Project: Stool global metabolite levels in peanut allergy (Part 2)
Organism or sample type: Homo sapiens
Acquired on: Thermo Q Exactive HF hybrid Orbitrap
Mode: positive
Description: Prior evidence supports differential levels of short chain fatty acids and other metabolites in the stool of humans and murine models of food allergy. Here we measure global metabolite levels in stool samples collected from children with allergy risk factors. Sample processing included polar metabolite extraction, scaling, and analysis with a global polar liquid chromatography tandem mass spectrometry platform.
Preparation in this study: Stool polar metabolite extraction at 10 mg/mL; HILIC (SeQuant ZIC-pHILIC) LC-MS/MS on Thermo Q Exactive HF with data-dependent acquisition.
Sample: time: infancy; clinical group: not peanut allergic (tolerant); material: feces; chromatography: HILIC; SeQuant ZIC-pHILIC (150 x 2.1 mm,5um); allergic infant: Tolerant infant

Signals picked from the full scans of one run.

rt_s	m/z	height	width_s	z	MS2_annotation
300	177.0662	8.4e5	17	-
300	156.0658	6.8e5	30	-
302	172.0971	6.5e5	36	1
305	203.1393	5.9e6	39	-
305	206.1026	8.6e5	21	1
305	123.0479	6.5e5	17	-
306	229.1550	1.9e6	81	-
306	227.1506	1.6e6	26	-
306	212.1030	1.4e6	39	-
306	115.0507	7.2e5	14	-
308	255.1453	1.9e6	24	-	C11H19N4O3+
308	116.0710	9.2e5	20	-
314	296.7156	1.3e6	35	-
314	233.1499	1.3e6	34	1
314	188.0921	1.0e6	44	-	C8H14NO4+
315	234.1339	9.7e5	35	1	C10H20NO5+
315	281.1828	6.4e5	26	2
318	151.0615	1.4e7	19	1
320	252.1088	7.7e5	20	1
321	296.2143	8.0e6	40	1
322	312.1906	7.1e5	32	1
322	124.0144	7.0e5	11	-
322	252.1097	6.6e5	11	1
325	296.7166	1.3e6	15	-
325	186.0764	9.1e5	31	1
325	377.1905	9.0e5	40	1
326	368.2525	1.6e6	52	2
328	121.0512	3.2e6	18	-
329	124.0396	1.5e8	24	1
329	240.0869	1.7e6	16	1	C11H14NO5+
329	226.1189	6.8e5	30	-
332	154.0613	1.1e6	9	1
332	124.0152	6.6e5	7	1
333	168.0657	4.5e6	17	1	C8H10NO3+
333	146.0814	2.8e6	27	1	C6H12NO3+
333	224.0589	1.4e6	24	-
333	124.0646	6.9e5	16	-
335	124.0143	6.6e5	11	1
338	113.0714	5.3e6	18	-
340	186.1240	3.0e6	20	1
340	154.0614	1.5e6	15	-
340	133.0976	7.2e5	17	-
342	217.1186	1.2e6	28	-	C9H16N2O4 [M+H]+
345	170.0485	1.1e6	22	-
345	157.0864	6.7e5	27	-
347	88.0763	8.9e5	22	-
347	256.1185	7.5e5	21	-
348	190.1075	8.9e6	27	1
348	184.1083	7.1e6	21	1
348	113.0350	4.8e6	16	1
348	170.0814	2.3e6	25	1
353	256.1180	7.1e5	34	1
354	231.1341	2.1e6	12	-	C10H19N2O4+
354	264.0904	1.2e6	20	1
354	157.0975	9.5e5	11	-
354	116.0939	6.4e5	7	-
355	116.0710	1.3e8	19	1
355	314.2073	3.5e6	29	-	C15H28N3O4+
357	375.2629	6.8e5	20	1
358	134.0815	7.4e5	17	-
358	116.0937	6.9e5	11	-
359	162.0584	1.7e7	36	1
359	167.0567	1.1e6	12	-
361	146.0815	9.3e5	6	-
362	212.1029	4.6e6	30	1
363	189.1235	6.5e6	34	-
363	142.0866	6.8e5	20	-
366	268.1042	1.4e6	19	1	C10H14N5O4+
368	160.0969	1.6e7	27	1
368	100.0762	1.0e7	31	1
368	158.0814	4.3e6	40	-
368	219.1344	1.5e6	46	-
368	253.1502	1.1e6	16	-
369	206.1026	1.1e6	36	1
371	187.0828	2.0e6	16	1
371	202.1076	7.4e5	27	-
372	80.0502	4.6e6	341	-
372	99.0558	2.9e6	14	1
372	188.0920	2.0e6	42	1
375	160.1334	2.2e6	18	1
375	260.1601	1.7e6	26	-	C11H22N3O4+
375	128.0709	1.1e6	15	-
376	242.1001	5.8e6	22	1
376	151.0618	9.4e5	17	-
376	217.1188	8.3e5	24	-
376	172.0971	7.2e5	35	-
376	156.0659	6.6e5	39	-
378	220.1181	1.0e8	24	1
378	265.1506	3.7e6	16	-
378	126.0553	7.1e5	40	-
381	150.1126	2.2e7	36	1
383	232.1183	2.0e6	20	1	C10H18NO5+
386	144.0658	1.8e6	21	1
387	136.0619	2.0e7	18	1
387	176.0919	6.2e6	22	1	C7H14NO4+
387	253.1507	2.1e6	24	-
387	128.0710	1.3e6	11	-
387	505.2932	1.3e6	42	1
387	172.0800	1.1e6	25	-
387	215.1394	1.1e6	26	1
387	230.0486	7.1e5	16	-
389	190.1076	3.7e6	22	-
389	177.1025	8.0e5	15	1
391	148.0971	1.7e6	14	1	C6H14NO3+
393	203.1029	1.2e6	28	-	C8H15N2O4+
393	253.0931	7.5e5	14	-
394	433.2368	1.0e7	14	1
394	137.0459	1.0e7	19	1
394	231.1340	7.4e5	16	-
397	240.0870	9.9e5	17	1
398	171.0765	2.2e7	33	-
398	74.0608	2.3e6	11	-
398	86.0607	2.3e6	21	-
398	616.1859	8.0e5	28	-
399	166.0725	6.2e7	19	1
399	279.1314	1.6e6	11	1
399	441.1853	1.0e6	22	1
402	114.0666	1.3e8	18	1
404	146.0813	1.0e7	22	1
404	115.0637	9.7e5	17	-
404	227.1255	8.4e5	11	1
404	100.0399	6.9e5	17	-
408	143.0816	1.2e7	17	1
411	132.0657	4.7e6	19	-
411	168.0149	6.9e5	13	-
412	236.1130	3.3e6	15	1
412	252.6441	1.4e6	21	-
413	252.1428	9.8e6	23	1
413	114.0559	1.8e6	18	1
413	204.0870	1.6e6	15	1	C8H14NO5+
413	186.0876	1.2e6	17	-
413	183.0880	7.0e5	15	1
413	206.1027	6.6e5	15	-
415	162.0762	6.3e6	22	1
415	262.1651	1.2e6	11	-	C12H24NO5+
419	407.2211	7.5e6	17	1	C18H35N2O6S+
419	141.0660	4.6e6	21	1
419	115.0870	2.7e6	11	1
421	166.0863	7.3e7	19	1
421	120.0811	9.6e6	18	1
421	129.1050	1.4e6	12	-
421	175.1104	7.1e5	14	-
423	176.1135	2.0e7	18	-
424	164.0741	6.8e6	18	1
424	302.1248	2.4e6	11	1	C14H16N5O3+
430	137.0459	1.7e8	20	1
430	138.0431	1.9e6	17	-
430	154.0726	1.7e6	16	1
431	174.0763	4.1e6	20	1
432	159.0279	8.3e6	19	1
432	137.0170	7.3e5	19	-
434	176.0919	1.2e7	24	1
436	158.0814	4.9e6	29	1
440	112.0509	7.8e6	18	1
440	228.0980	4.3e6	15	1
440	255.1340	3.7e6	15	1
440	130.0502	9.4e5	16	-
442	114.0917	6.9e5	47	-
443	172.0970	1.5e6	22	1
443	159.0090	8.6e5	16	-
443	246.1453	8.0e5	20	-
446	246.1437	6.5e5	28	-
448	203.1027	8.6e5	25	1
449	137.0270	6.6e7	17	1
449	119.0165	7.8e6	16	1
449	126.0665	4.9e6	13	1	C5H8N3O+
449	262.1649	3.7e6	12	1	C12H24NO5+
449	227.1281	1.6e6	12	1
449	349.1597	1.5e6	16	1	C14H25N2O8+
449	267.1206	1.0e6	14	-
449	174.1127	8.4e5	10	1
450	140.0707	9.2e6	16	1	C7H10NO2+
450	206.1025	3.5e6	22	1
450	227.1391	2.9e6	32	-
450	188.0919	1.6e6	17	1
450	182.0676	8.9e5	18	-
450	135.1019	6.6e5	30	-
452	268.1210	1.4e6	8	1
455	144.1020	4.8e7	20	1
455	200.1031	2.9e6	10	1	C8H14N3O3+
455	168.0658	1.9e6	14	1
456	186.0873	2.2e7	14	1
456	198.0875	3.4e6	9	1
458	132.1021	1.5e8	19	1
458	139.1192	2.0e7	17	-
458	86.0971	9.1e6	18	1
458	230.1137	4.3e6	11	1	C9H16N3O4+
458	92.1108	1.0e6	12	-
459	141.0957	7.1e5	6	-
462	169.0974	1.8e6	21	1
462	160.0970	1.0e6	15	-
463	141.0352	2.2e6	14	-
463	144.9824	7.2e5	78	-
463	284.1333	6.5e5	13	-
465	226.1073	1.9e7	13	1
465	141.0973	7.8e5	9	-
466	95.0609	2.4e6	12	1
466	150.0777	9.8e5	12	-
466	266.1737	8.9e5	20	1
466	146.0812	7.2e5	15	-
